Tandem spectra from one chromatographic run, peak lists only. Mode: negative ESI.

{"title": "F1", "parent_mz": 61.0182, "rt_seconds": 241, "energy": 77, "Mz": [61.0182], "y": [100]}

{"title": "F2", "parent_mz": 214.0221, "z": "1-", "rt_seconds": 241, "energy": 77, "Mz": [51.7993, 53.0539, 53.7969, 93.8487, 191.0231], "y": [98, 100, 89, 90, 97]}

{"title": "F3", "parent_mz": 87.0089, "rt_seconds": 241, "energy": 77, "Mz": [87.0090, 87.0458], "y": [75, 100]}

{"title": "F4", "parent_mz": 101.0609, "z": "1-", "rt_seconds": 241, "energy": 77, "Mz": [78.5244, 101.0611], "y": [8, 100]}

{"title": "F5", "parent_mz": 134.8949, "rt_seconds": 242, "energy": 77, "Mz": [52.3519, 70.3940, 91.6827, 99.9262, 134.8949], "y": [5, 5, 5, 14, 100]}

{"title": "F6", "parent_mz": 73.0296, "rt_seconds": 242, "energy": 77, "Mz": [69.3860, 73.0296], "y": [2, 100]}

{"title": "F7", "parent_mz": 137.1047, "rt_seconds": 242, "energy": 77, "Mz": [99.9262, 137.1048], "y": [3, 100]}

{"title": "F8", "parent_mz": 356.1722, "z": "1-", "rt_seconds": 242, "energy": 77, "Mz": [57.5739, 61.9885, 75.5227, 160.6334], "y": [79, 100, 80, 62]}

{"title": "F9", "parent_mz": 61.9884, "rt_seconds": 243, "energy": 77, "Mz": [45.9935, 61.9885], "y": [7, 100]}

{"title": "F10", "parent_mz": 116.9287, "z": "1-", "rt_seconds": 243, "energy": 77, "Mz": [59.0140, 71.0506, 99.9260, 116.9287], "y": [20, 6, 38, 100]}

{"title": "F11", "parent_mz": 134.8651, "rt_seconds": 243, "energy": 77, "Mz": [99.9265, 131.3854, 134.8658], "y": [5, 3, 100]}

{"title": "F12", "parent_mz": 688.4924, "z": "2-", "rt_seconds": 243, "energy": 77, "Mz": [253.2174, 255.2335, 267.2325, 281.2494, 456.7219], "y": [100, 40, 9, 7, 5]}

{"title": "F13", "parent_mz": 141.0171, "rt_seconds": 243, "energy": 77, "Mz": [59.0140], "y": [100]}

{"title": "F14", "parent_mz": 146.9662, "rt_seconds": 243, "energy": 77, "Mz": [61.9885], "y": [100]}

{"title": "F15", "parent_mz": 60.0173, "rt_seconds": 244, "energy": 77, "Mz": [60.0173], "y": [100]}

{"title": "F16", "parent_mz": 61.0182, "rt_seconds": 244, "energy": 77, "Mz": [61.0182], "y": [100]}

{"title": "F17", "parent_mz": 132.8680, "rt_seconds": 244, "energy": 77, "Mz": [41.0112, 63.0701, 65.0146, 92.0254, 106.0411, 108.1006, 132.8682], "y": [4, 4, 8, 6, 5, 4, 100]}

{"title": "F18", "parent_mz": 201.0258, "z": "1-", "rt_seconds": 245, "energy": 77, "Mz": [45.8542, 59.0140, 103.0620, 117.2518, 150.1306, 186.7390], "y": [12, 100, 10, 12, 13, 11]}

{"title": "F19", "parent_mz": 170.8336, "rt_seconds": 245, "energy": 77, "Mz": [66.9873, 170.8337], "y": [63, 100]}

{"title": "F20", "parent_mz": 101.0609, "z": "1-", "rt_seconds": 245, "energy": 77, "Mz": [76.4818, 101.0609], "y": [9, 100]}

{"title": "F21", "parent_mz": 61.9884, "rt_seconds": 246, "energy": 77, "Mz": [45.9935, 61.9885], "y": [7, 100]}

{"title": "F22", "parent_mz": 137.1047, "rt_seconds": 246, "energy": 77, "Mz": [42.3972, 43.4697, 43.8780, 45.0770, 51.1942, 51.5687, 55.2241, 93.6431, 137.1048], "y": [2, 2, 2, 2, 2, 2, 2, 2, 100]}

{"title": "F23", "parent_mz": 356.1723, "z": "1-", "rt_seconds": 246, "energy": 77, "Mz": [61.9886, 70.4562, 107.6519, 160.7968], "y": [100, 56, 55, 65]}

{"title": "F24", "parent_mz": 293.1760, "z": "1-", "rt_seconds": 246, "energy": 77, "Mz": [71.0142, 192.1164, 220.1473, 221.1551, 221.1828, 236.1058, 274.8824, 293.1786], "y": [5, 7, 53, 100, 4, 71, 5, 5]}

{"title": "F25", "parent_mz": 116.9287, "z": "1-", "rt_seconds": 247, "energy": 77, "Mz": [59.0139, 99.9260, 116.9287], "y": [14, 32, 100]}

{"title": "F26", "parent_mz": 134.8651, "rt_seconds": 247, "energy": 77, "Mz": [59.0678, 94.9726, 99.9259, 134.8657], "y": [3, 3, 8, 100]}

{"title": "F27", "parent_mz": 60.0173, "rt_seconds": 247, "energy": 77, "Mz": [60.0173], "y": [100]}

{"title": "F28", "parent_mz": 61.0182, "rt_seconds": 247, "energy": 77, "Mz": [61.0181], "y": [100]}

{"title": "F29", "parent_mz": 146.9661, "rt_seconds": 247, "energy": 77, "Mz": [61.9885, 71.0505], "y": [100, 6]}

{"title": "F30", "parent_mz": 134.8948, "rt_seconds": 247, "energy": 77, "Mz": [46.3970, 59.3714, 99.9265, 134.8945], "y": [6, 5, 13, 100]}

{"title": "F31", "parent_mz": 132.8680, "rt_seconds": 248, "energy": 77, "Mz": [42.5557, 45.9382, 63.4724, 66.5841, 66.8106, 72.8582, 132.8680], "y": [4, 4, 4, 4, 4, 4, 100]}

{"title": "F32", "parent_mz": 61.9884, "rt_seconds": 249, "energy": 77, "Mz": [45.9935, 61.9885], "y": [7, 100]}

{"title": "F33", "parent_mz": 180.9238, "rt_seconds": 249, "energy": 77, "Mz": [43.6947, 57.5356, 67.0296, 83.0254, 126.8751, 158.2107], "y": [23, 22, 21, 100, 24, 22]}

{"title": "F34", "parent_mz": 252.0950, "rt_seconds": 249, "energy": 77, "Mz": [50.6694, 56.6930, 60.2866, 78.9459, 82.2649, 95.4757, 153.0652, 157.7056, 170.0922], "y": [30, 39, 31, 38, 27, 28, 67, 37, 100]}

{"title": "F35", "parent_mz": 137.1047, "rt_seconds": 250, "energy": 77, "Mz": [94.9807, 99.9260, 119.1273, 137.1048], "y": [3, 3, 2, 100]}

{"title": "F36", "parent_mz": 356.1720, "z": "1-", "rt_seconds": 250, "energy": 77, "Mz": [52.6654, 54.2611, 58.7184, 61.9884, 69.5914, 95.1109, 288.3166], "y": [55, 50, 60, 100, 52, 57, 53]}

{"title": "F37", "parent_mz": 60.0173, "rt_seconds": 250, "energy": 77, "Mz": [60.0173], "y": [100]}

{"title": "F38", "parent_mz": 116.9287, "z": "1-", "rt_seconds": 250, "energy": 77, "Mz": [59.0139, 97.8601, 99.9259, 116.9288], "y": [4, 3, 32, 100]}

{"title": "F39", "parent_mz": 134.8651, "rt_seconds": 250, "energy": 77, "Mz": [51.9837, 99.9262, 134.8656], "y": [3, 6, 100]}

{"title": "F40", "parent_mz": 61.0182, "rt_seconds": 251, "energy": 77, "Mz": [61.0182], "y": [100]}

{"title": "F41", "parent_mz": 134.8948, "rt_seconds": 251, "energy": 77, "Mz": [67.9205, 99.9258, 134.8949], "y": [5, 15, 100]}

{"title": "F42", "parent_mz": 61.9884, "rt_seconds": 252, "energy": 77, "Mz": [45.9935, 61.9885], "y": [7, 100]}

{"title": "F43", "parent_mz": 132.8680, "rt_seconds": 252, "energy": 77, "Mz": [41.0147, 65.0146, 106.0417, 132.8681], "y": [4, 10, 6, 100]}

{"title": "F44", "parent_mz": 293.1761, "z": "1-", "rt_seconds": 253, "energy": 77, "Mz": [71.0141, 96.9604, 192.1160, 218.0956, 220.1471, 221.1550, 236.1059, 274.8822], "y": [7, 4, 6, 5, 50, 100, 51, 5]}

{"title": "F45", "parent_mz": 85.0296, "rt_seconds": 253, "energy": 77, "Mz": [82.8077, 85.0294], "y": [45, 100]}

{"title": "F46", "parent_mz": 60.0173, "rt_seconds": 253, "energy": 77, "Mz": [60.0173], "y": [100]}

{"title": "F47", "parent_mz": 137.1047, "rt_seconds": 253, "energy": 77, "Mz": [72.0701, 80.9655, 90.0962, 94.9807, 137.1049], "y": [1, 1, 2, 1, 100]}

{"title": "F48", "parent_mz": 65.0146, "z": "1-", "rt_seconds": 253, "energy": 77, "Mz": [52.9804, 65.0147], "y": [2, 100]}

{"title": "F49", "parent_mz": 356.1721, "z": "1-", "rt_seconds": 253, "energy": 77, "Mz": [51.2664, 56.1967, 60.1561, 80.2388, 90.7718, 102.9361, 133.5557, 268.1768, 336.5377], "y": [82, 100, 78, 73, 78, 78, 80, 85, 82]}

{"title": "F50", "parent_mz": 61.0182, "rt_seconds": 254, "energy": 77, "Mz": [61.0182], "y": [100]}

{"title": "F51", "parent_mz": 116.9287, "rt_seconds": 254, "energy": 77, "Mz": [46.5290, 60.3324, 99.9259, 116.9288], "y": [4, 5, 39, 100]}

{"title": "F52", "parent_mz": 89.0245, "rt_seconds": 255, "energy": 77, "Mz": [43.0191, 85.1197, 89.0245], "y": [44, 16, 100]}

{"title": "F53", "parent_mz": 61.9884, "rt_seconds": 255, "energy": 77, "Mz": [45.9935, 61.9885], "y": [6, 100]}

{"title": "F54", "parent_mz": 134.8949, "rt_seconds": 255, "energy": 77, "Mz": [73.9609, 99.9260, 134.8948], "y": [5, 15, 100]}

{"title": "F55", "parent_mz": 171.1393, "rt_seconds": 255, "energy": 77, "Mz": [154.0693, 171.1389], "y": [55, 100]}

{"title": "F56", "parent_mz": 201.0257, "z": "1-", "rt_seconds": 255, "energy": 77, "Mz": [59.0139, 106.1053, 126.8586, 140.0084, 144.9208], "y": [100, 15, 16, 17, 19]}

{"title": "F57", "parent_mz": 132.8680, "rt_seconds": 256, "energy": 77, "Mz": [65.0147, 132.8681], "y": [5, 100]}

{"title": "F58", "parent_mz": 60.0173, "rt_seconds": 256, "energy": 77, "Mz": [59.0142, 60.0173], "y": [1, 100]}

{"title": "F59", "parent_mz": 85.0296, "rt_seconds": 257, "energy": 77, "Mz": [52.0575, 85.0299], "y": [47, 100]}

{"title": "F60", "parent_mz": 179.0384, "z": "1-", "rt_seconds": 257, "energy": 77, "Mz": [48.5492, 58.2310, 75.9333, 108.8831, 119.7567], "y": [78, 86, 71, 83, 100]}

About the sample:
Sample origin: Escherichia coli
Instrument: Thermo Orbitrap Exploris 240
Sample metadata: time: 4 h; strain: clinical isolate; dose: 4x MIC; material: bacterial cell pellet
Study: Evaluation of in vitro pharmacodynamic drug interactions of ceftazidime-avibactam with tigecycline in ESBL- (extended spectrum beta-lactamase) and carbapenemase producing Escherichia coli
